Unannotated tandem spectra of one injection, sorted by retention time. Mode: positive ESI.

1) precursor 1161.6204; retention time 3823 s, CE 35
[713.805, 18.9] / [757.449, 18.6] / [771.228, 25.2] / [780.625, 23.0] / [836.675, 51.2] / [837.567, 24.1] / [865.328, 26.4] / [866.414, 17.6] / [877.911, 27.4] / [886.755, 68.5] / [887.638, 48.6] / [923.228, 37.2] / [936.951, 67.9] / [949.063, 20.4] / [972.552, 57.2] / [973.449, 100.0] / [1131.960, 20.5] / [1143.837, 21.4]

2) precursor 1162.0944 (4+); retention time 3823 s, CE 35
[780.172, 13.6] / [830.107, 11.8] / [837.164, 18.6] / [887.213, 28.1] / [923.014, 10.0] / [937.057, 10.2] / [937.703, 14.0] / [973.076, 24.3] / [973.845, 21.8] / [1348.771, 22.7] / [1349.596, 100.0] / [1350.490, 31.0] / [1384.828, 12.6] / [1385.709, 38.5] / [1434.808, 9.8] / [1435.601, 38.0] / [1436.422, 10.2] / [1485.351, 16.3]

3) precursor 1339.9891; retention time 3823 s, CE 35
[731.398, 40.4] / [749.281, 38.2] / [1016.842, 35.1] / [1017.582, 37.2] / [1035.463, 56.4] / [1089.646, 41.5] / [1091.753, 40.9] / [1131.519, 33.5] / [1139.151, 67.2] / [1149.600, 38.4] / [1213.672, 37.3] / [1227.463, 67.6] / [1228.359, 100.0] / [1230.753, 36.9] / [1231.524, 67.2] / [1232.661, 37.4] / [1249.576, 78.2] / [1250.509, 48.4]

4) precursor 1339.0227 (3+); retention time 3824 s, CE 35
[731.147, 8.5] / [1034.399, 6.5] / [1138.728, 8.5] / [1227.088, 7.1] / [1227.776, 8.0] / [1231.628, 8.2] / [1382.288, 8.7] / [1383.156, 99.2] / [1384.299, 6.7] / [1432.754, 20.6] / [1433.572, 40.1] / [1489.584, 34.7] / [1490.505, 65.5] / [1540.072, 8.2] / [1584.332, 5.8] / [1632.813, 74.6] / [1633.631, 100.0] / [1707.613, 6.7]

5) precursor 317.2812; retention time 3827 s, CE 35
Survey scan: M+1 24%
[251.296, 4.8] / [263.326, 8.6] / [281.353, 69.8] / [299.259, 100.0]

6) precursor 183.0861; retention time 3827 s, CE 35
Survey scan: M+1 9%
[68.926, 4.3] / [111.004, 3.2] / [129.038, 10.6] / [141.895, 6.1] / [146.981, 61.6] / [164.945, 100.0]

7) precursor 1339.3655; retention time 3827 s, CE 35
[713.204, 28.5] / [731.304, 21.8] / [749.436, 20.9] / [1017.380, 58.4] / [1034.722, 20.6] / [1035.607, 52.5] / [1091.092, 28.5] / [1131.433, 31.7] / [1138.722, 60.3] / [1148.318, 19.0] / [1213.622, 23.1] / [1227.312, 100.0] / [1230.741, 30.4] / [1231.637, 59.0] / [1247.733, 24.8] / [1248.623, 36.7] / [1249.618, 76.3] / [1250.431, 22.9]

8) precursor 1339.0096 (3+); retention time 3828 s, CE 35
[1035.539, 8.5] / [1139.233, 10.7] / [1227.960, 13.5] / [1249.006, 10.2] / [1249.761, 7.1] / [1383.243, 18.5] / [1384.060, 100.0] / [1385.123, 20.6] / [1433.717, 23.0] / [1434.393, 26.9] / [1477.659, 10.2] / [1490.734, 83.2] / [1491.490, 78.3] / [1620.831, 17.4] / [1633.263, 19.1] / [1633.965, 97.9] / [1634.721, 89.3] / [1708.344, 15.2]

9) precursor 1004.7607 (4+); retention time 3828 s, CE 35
[780.728, 14.7] / [810.163, 17.5] / [866.849, 21.0] / [867.531, 23.8] / [917.229, 94.8] / [917.937, 24.6] / [922.515, 70.4] / [1017.328, 16.4] / [1091.099, 100.0] / [1091.777, 87.9] / [1140.566, 37.3] / [1141.419, 66.9] / [1198.459, 30.0] / [1226.674, 25.3] / [1227.542, 84.3] / [1228.471, 14.7] / [1249.540, 26.2] / [1383.176, 37.3]

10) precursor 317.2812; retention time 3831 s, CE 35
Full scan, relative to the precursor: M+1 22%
[251.182, 4.1] / [263.291, 8.1] / [269.274, 3.3] / [281.280, 80.2] / [299.262, 100.0]

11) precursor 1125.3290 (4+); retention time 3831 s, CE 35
[656.472, 24.5] / [657.243, 21.7] / [705.422, 7.2] / [713.553, 21.2] / [714.763, 6.2] / [746.479, 6.0] / [870.609, 13.3] / [877.372, 6.8] / [1023.819, 24.3] / [1024.429, 6.2] / [1062.780, 9.9] / [1081.323, 6.3] / [1378.830, 28.8] / [1380.012, 22.1] / [1426.839, 12.5] / [1534.693, 62.7] / [1535.582, 100.0] / [1536.577, 12.8]

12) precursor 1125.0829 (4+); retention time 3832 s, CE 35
[534.010, 11.7] / [713.818, 9.0] / [714.525, 7.0] / [870.285, 6.0] / [1023.873, 34.0] / [1061.984, 7.2] / [1080.241, 11.0] / [1311.785, 7.0] / [1378.770, 17.0] / [1379.466, 7.7] / [1425.836, 11.7] / [1426.691, 13.1] / [1427.547, 6.0] / [1486.443, 8.6] / [1534.216, 42.7] / [1535.184, 100.0] / [1535.997, 43.4] / [1592.680, 6.9]

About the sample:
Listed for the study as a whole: Petroselinum crispum, blank sample
Instrument: LTQ-FT (Thermo Fisher Scientific)
This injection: organism: Petroselinum crispum; treatment: cultivation shelf grown, 15N labeled; tissue: shoot; cultivar: Paramount
Data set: LC-MS analysis of parsley
